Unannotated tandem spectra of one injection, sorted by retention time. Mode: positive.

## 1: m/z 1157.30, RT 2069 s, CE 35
530.26:67 575.28:29 851.35:48 868.23:100 870.96:26 986.21:95

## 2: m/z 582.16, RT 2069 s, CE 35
247.15:16 248.05:17 289.07:11 290.13:11 291.07:45 292.08:36 293.12:29 294.07:10 300.91:8 302.01:8 303.08:13 304.10:8 409.16:14 410.16:28 411.10:58 412.15:32 413.11:10 427.17:19 428.10:37 429.12:100 430.19:38 455.11:8

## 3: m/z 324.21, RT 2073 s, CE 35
212.00:4 268.15:100

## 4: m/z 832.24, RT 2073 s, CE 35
267.07:24 281.12:32 355.12:100 381.33:27 429.22:12 496.01:38 542.03:12 582.90:30 595.37:11 608.20:35 646.34:39 650.52:16 657.36:27 670.14:11 684.89:35 703.18:13 704.60:14 727.17:15 732.97:56 756.10:65 785.21:16 813.93:24

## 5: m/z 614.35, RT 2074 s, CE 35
197.01:7 310.18:17 403.98:8 405.30:4 412.07:5 452.46:16 463.07:14 463.94:15 467.21:15 523.99:13 529.14:21 562.89:9 569.11:14 570.60:15 578.26:38 579.40:8 581.21:4 592.73:58 596.17:100 597.11:23

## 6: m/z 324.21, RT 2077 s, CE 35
268.13:100

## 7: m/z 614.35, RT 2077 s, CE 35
216.89:24 254.06:100 265.87:14 325.14:40 338.06:16 359.61:21 366.96:8 397.88:65 399.17:12 428.14:13 431.14:43 444.76:45 467.36:14 524.35:72 532.94:40 537.66:9 556.62:27 558.27:11 571.63:58 579.19:88 581.03:21 596.36:71

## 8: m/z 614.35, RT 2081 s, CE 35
291.10:15 305.43:31 332.30:4 349.34:11 350.42:5 399.25:5 400.72:8 411.02:18 417.32:8 433.90:12 445.32:14 455.42:13 458.42:32 461.28:5 462.13:12 469.97:4 476.09:7 576.35:21 580.32:22 596.12:100

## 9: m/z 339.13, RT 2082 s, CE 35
147.00:15 151.14:3 175.05:5 218.92:5 225.06:4 242.85:8 249.02:8 269.05:3 276.05:4 277.02:4 283.24:5 291.19:3 293.09:15 293.99:5 297.07:4 297.90:4 303.11:21 304.34:5 312.32:4 321.06:100 322.32:4

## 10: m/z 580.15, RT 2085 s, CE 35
247.06:22 248.10:3 259.10:6 271.06:8 275.01:7 287.13:3 289.05:22 290.22:4 291.09:45 292.08:6 301.05:20 302.07:4 303.14:9 409.17:63 410.19:14 411.20:12 421.03:3 427.07:100 428.10:23 435.24:4 453.09:5 561.06:4

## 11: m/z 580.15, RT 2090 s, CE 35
247.06:28 259.08:6 271.07:10 275.15:6 283.06:3 287.12:3 288.99:20 290.21:6 291.10:45 292.17:9 301.00:18 302.09:5 303.19:9 409.13:53 410.18:19 411.15:12 412.19:5 427.07:100 428.17:28 439.14:4 453.04:5 561.00:6

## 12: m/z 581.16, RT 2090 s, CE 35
247.00:27 248.07:22 249.10:11 272.06:15 275.24:11 289.02:22 290.11:21 291.08:57 292.07:58 293.14:42 301.14:14 302.07:24 303.09:17 304.10:10 409.17:28 410.16:70 411.15:77 412.21:11 413.28:16 427.15:51 428.09:96 429.17:100

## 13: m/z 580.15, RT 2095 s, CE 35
247.05:24 248.05:4 259.11:6 271.10:9 275.04:7 289.09:17 290.07:5 291.04:46 292.16:9 301.02:17 302.05:4 303.19:7 409.13:57 410.13:18 411.16:12 412.28:3 427.05:100 428.07:23 439.04:4 453.08:4 561.07:5

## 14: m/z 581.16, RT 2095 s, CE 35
247.00:18 248.06:20 249.11:15 272.08:9 275.15:10 289.10:16 290.24:20 291.10:37 292.12:44 293.17:30 301.03:18 302.07:15 303.06:17 304.07:8 409.08:20 410.17:35 411.14:70 413.22:10 427.07:30 428.03:61 429.16:100 563.29:15

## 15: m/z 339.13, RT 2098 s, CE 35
146.87:11 160.96:5 172.22:5 223.17:7 227.10:14 240.43:4 243.21:4 249.15:17 258.14:6 264.13:5 277.29:5 279.14:6 282.25:9 289.30:6 293.12:5 297.37:6 303.15:18 307.18:5 310.88:12 317.46:8 320.44:28 321.20:100

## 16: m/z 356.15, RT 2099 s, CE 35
163.00:14 321.04:100 337.52:5 338.68:51 339.39:5

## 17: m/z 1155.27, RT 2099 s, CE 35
337.33:23 407.22:18 421.24:50 576.32:36 577.37:43 579.12:72 697.30:56 710.94:22 822.35:32 828.31:32 855.06:72 859.38:55 866.32:100 932.55:39 960.49:23 966.41:25 984.87:28 1001.94:53 1010.40:66 1078.69:45 1136.33:47 1137.22:28

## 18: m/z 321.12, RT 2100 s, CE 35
96.89:5 140.96:10 144.95:100 158.91:7 168.97:5 187.04:53 196.96:10 204.90:3 214.97:42 228.98:15 233.04:4 257.11:6 266.96:3 275.07:5 278.14:10 285.10:37 302.45:9 303.18:78

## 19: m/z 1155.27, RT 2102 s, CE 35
407.12:33 425.00:32 433.13:50 535.43:31 576.98:73 578.01:34 579.22:43 715.08:62 722.90:36 787.19:56 845.16:30 859.28:30 865.00:76 866.89:96 867.53:25 908.82:35 985.12:38 1003.07:25 1011.04:28 1028.33:53 1029.13:100 1137.10:26

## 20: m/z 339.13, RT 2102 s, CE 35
131.04:6 134.87:5 145.14:9 146.95:19 153.96:6 163.05:7 177.02:6 224.12:9 227.12:8 249.02:29 249.66:7 262.14:6 276.24:5 278.82:8 280.99:7 293.24:16 294.19:7 303.17:33 307.19:5 320.59:22 321.21:100 321.99:8

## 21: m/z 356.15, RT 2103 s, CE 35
162.93:13 314.86:4 321.03:100 338.69:61

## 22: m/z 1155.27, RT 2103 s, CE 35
395.24:9 425.24:15 451.06:25 535.14:8 539.60:7 576.54:16 577.23:56 579.19:24 679.22:10 696.70:10 739.12:8 805.12:7 823.39:7 859.20:13 865.14:13 867.02:100 877.23:17 985.26:31 1003.14:26 1028.98:9 1030.07:20 1079.28:14

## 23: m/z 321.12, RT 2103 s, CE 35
96.90:5 140.96:11 144.95:100 148.09:4 158.98:6 168.95:8 171.10:4 187.07:49 196.92:12 204.94:3 215.05:41 229.01:10 233.00:7 257.08:5 275.17:5 278.18:16 285.08:46 303.06:94

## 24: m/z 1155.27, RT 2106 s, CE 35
409.24:32 426.27:45 437.19:23 535.31:20 557.17:25 576.94:100 580.22:26 620.30:31 679.29:20 699.23:29 741.39:25 865.96:39 866.87:46 876.97:30 985.29:82 1002.18:19 1003.17:36 1016.76:46 1029.16:44 1053.94:32 1078.09:28 1137.02:40

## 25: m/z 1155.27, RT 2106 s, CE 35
365.37:9 407.10:14 409.20:25 425.10:11 437.16:9 451.03:14 558.96:9 577.12:100 579.16:47 713.08:17 715.01:10 740.89:9 833.16:16 849.20:10 865.05:36 865.86:11 867.07:84 877.21:13 985.20:30 1003.11:26 1028.86:25 1030.12:12

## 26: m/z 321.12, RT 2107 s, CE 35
96.92:6 141.04:7 144.97:100 159.03:6 162.98:5 169.02:6 170.97:3 187.06:55 196.99:11 214.92:40 228.95:14 233.05:5 256.95:4 278.08:13 285.06:35 303.05:91

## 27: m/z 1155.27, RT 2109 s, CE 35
407.07:16 409.19:15 451.08:9 559.12:9 577.18:82 579.15:40 678.93:13 695.41:15 737.26:10 823.28:12 833.61:14 849.28:10 865.15:27 867.09:100 868.07:9 877.32:36 967.39:11 985.23:15 987.26:11 1003.25:28 1029.27:11 1137.02:24

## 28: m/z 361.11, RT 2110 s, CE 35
162.95:5 185.03:100 199.02:12 227.11:15 257.08:4 281.17:6 285.09:4 315.17:8 325.10:11 342.15:3 343.22:36 344.17:4

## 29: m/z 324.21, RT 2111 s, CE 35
212.03:3 268.13:100

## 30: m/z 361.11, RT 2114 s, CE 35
184.92:100 198.99:12 208.05:5 227.08:13 285.05:5 315.27:7 325.10:6 343.12:40 344.23:5

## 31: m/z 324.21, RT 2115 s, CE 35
268.16:100

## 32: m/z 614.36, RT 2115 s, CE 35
250.86:8 266.92:12 304.15:16 306.78:16 310.91:48 315.48:4 378.10:36 382.36:50 438.03:17 452.37:5 453.19:10 461.95:17 466.92:19 484.29:10 485.31:5 494.38:39 548.29:7 550.18:55 574.75:38 577.97:66 583.31:35 597.18:100

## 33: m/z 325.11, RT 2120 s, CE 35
162.91:7 212.12:3 268.16:100 269.11:18 270.94:3 288.86:13

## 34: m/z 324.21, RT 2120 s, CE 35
212.07:3 268.19:100

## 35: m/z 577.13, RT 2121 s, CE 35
247.04:22 259.10:9 271.06:9 273.07:4 275.12:10 283.08:4 289.13:21 291.08:42 301.07:18 303.16:10 399.10:4 409.18:73 411.15:14 427.12:100 435.26:6 439.20:7 452.96:6 504.00:3 542.11:5 543.44:5 560.12:8 561.13:17

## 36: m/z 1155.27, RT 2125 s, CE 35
407.34:25 411.93:26 450.79:22 559.18:17 561.08:16 576.95:84 577.98:46 579.14:16 580.24:21 679.19:21 689.46:19 699.66:17 716.38:17 739.85:23 841.22:22 865.48:32 866.82:28 868.12:100 877.94:28 1004.03:19 1030.13:40 1138.15:29

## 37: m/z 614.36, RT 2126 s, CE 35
208.96:14 253.01:12 307.27:47 319.02:13 326.01:21 383.17:32 416.21:16 426.98:15 433.11:16 452.47:13 463.26:17 464.81:13 474.49:44 478.83:13 497.58:53 510.39:20 532.30:49 538.40:73 548.04:19 553.99:34 578.14:15 596.43:100

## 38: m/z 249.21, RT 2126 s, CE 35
100.86:6 114.88:32 116.96:13 173.01:100 174.90:11 188.07:9 203.12:8 205.07:6 218.99:3 221.12:4 231.06:17

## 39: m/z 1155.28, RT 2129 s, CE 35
409.14:54 453.24:16 559.17:16 577.15:100 579.16:20 589.22:22 619.16:13 719.23:18 805.35:18 841.39:17 863.26:17 864.15:15 867.03:57 877.09:47 967.36:16 985.19:16 993.17:13 1002.02:19 1003.26:37 1028.97:27 1079.10:20 1136.71:29

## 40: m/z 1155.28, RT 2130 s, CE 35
409.17:36 424.98:20 451.09:31 558.80:19 577.36:55 578.15:35 579.18:99 580.04:50 697.10:31 740.05:35 824.94:29 842.10:36 866.99:58 868.08:100 878.07:68 909.97:37 968.28:45 985.75:27 1012.29:33 1031.10:24 1052.88:26 1138.21:38

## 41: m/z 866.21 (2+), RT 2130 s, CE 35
295.23:21 397.15:13 407.10:14 409.09:20 411.19:13 425.06:27 427.13:45 451.23:14 535.20:17 559.21:19 577.11:100 579.31:83 620.91:12 697.28:65 699.25:25 715.21:59 829.64:16 848.87:14 1154.93:23 1156.24:18 1167.67:12 1444.09:45

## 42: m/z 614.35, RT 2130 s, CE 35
308.24:40 317.40:18 404.93:29 427.03:16 428.09:36 452.35:21 456.77:58 462.17:31 463.16:32 485.55:28 506.17:34 507.56:23 522.76:49 524.23:100 567.59:22 569.47:51 576.63:33 594.31:28 595.95:21 596.62:25 597.28:28 604.69:41

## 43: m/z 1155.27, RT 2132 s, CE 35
409.32:40 410.94:20 559.33:25 569.28:20 576.98:100 578.87:37 694.99:48 708.97:22 721.38:23 830.13:20 833.01:34 858.80:27 865.14:92 866.24:21 867.14:87 876.89:25 985.07:46 987.10:25 1003.33:30 1029.10:47 1136.56:33 1137.33:43

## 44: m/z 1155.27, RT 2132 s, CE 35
407.22:16 409.24:18 425.18:12 451.08:24 559.33:11 577.07:100 579.13:53 679.16:17 695.26:10 697.19:11 713.19:17 714.92:11 847.08:17 859.23:11 865.13:31 866.44:18 867.07:60 877.07:38 985.27:28 1003.13:19 1029.16:30 1137.15:22

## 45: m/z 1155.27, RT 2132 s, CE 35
407.04:18 409.24:37 425.32:30 517.80:24 559.15:24 560.31:17 577.04:38 578.23:100 677.52:16 696.41:38 698.30:29 715.36:24 860.75:24 866.15:43 867.05:43 868.00:82 876.95:17 878.33:35 968.33:29 1004.33:17 1029.80:38 1138.21:18

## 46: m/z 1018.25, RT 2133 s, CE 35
411.10:5 479.21:7 540.25:18 553.98:5 568.07:4 582.30:11 608.24:4 643.20:6 679.10:4 693.31:10 711.19:19 786.30:22 814.26:9 871.24:7 889.20:100 925.47:5 943.16:20 982.30:4 1000.26:18

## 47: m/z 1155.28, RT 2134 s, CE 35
407.07:25 409.27:28 451.08:33 551.50:13 559.46:14 577.12:36 579.27:48 589.45:15 678.00:15 695.26:17 699.20:22 721.20:15 739.12:13 859.22:29 865.11:13 866.23:16 867.10:100 877.09:32 983.78:20 985.24:50 1003.34:26 1029.06:56

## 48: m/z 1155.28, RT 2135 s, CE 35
409.14:25 425.19:13 451.14:10 453.23:8 559.11:17 576.99:100 579.13:31 679.12:9 697.11:8 713.16:10 715.11:10 823.16:9 847.06:8 859.20:13 864.95:30 866.97:76 867.97:8 877.07:32 985.16:21 1003.17:31 1029.22:15 1137.17:23

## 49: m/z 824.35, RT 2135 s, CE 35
387.21:4 516.18:12 549.15:7 678.25:100 695.28:13

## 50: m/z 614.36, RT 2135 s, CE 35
283.51:38 290.48:28 291.74:100 350.34:37 356.90:20 405.08:35 423.24:66 428.34:27 452.10:90 473.98:35 484.71:37 494.05:41 523.35:48 524.09:91 550.50:58 553.65:45 567.57:14 568.89:66 570.29:76 581.22:65 596.21:19 596.93:50

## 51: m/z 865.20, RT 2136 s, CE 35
271.26:17 289.14:29 291.14:24 301.10:18 331.07:21 407.30:16 409.16:85 411.22:17 425.14:19 427.07:16 450.95:17 559.47:25 577.09:99 579.19:100 679.34:19 697.43:17 699.26:26 705.21:18 714.78:49 721.63:16 741.17:30 790.48:16

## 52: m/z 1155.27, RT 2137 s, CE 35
407.10:26 409.09:18 437.22:13 451.07:19 535.15:10 559.08:17 576.55:10 577.17:90 579.06:53 713.10:14 715.20:8 847.10:18 849.04:11 865.20:25 866.89:100 877.13:24 985.12:25 1002.96:27 1004.23:15 1028.56:9 1029.20:27 1137.02:23

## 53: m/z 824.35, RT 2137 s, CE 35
387.18:3 516.29:12 549.23:10 678.23:100 695.31:12 770.42:6 806.40:4

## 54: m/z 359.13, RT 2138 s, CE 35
197.08:100 240.51:6 243.23:4 341.33:15

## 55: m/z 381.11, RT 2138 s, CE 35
185.05:67 201.33:12 219.07:97 219.95:13 243.19:9 252.28:13 267.01:24 275.22:18 285.01:11 290.50:36 291.16:9 292.09:18 305.15:9 308.26:39 317.08:14 321.25:9 335.23:25 336.13:11 362.76:100 363.40:47 366.28:10 367.35:14

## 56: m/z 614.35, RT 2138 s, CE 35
216.05:44 250.81:21 283.33:65 305.63:13 327.24:22 374.22:55 378.15:14 408.63:22 429.58:40 434.14:48 460.68:26 482.19:22 493.89:21 524.12:100 538.38:27 550.10:58 562.60:30 568.11:13 572.80:16 588.86:35 591.21:52 595.77:20

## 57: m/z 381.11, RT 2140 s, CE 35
185.01:31 196.30:6 219.01:89 245.17:12 281.23:8 288.19:7 290.07:19 290.75:49 292.09:10 299.88:13 308.28:16 321.27:6 327.19:6 335.14:40 335.94:8 337.12:5 349.29:7 362.20:15 363.19:100 366.10:38 371.21:14 372.21:12

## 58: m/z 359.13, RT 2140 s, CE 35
125.06:5 197.06:100 323.22:3 341.13:28

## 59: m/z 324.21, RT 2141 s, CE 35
212.02:3 268.15:100

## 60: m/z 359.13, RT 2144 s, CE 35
124.90:7 197.01:100 340.64:3 341.25:6

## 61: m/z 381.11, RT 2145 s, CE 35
185.02:57 201.00:5 202.93:8 219.04:100 239.25:11 270.37:9 279.61:14 289.98:17 290.93:20 294.08:8 299.34:5 300.33:8 308.24:13 319.18:10 320.05:8 335.00:53 339.89:10 350.55:6 352.36:6 362.55:30 363.20:79 366.12:36

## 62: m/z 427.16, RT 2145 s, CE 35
150.02:5 282.08:6 295.09:100

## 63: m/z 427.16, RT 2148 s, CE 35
150.03:5 282.19:6 295.10:100

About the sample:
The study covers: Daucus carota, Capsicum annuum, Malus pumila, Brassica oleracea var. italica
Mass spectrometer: LTQ-FT (Thermo Fisher Scientific)
Run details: organism: Malus pumila; tissue: fruit; isolate: KDRI2022_SE62_KP001
Title: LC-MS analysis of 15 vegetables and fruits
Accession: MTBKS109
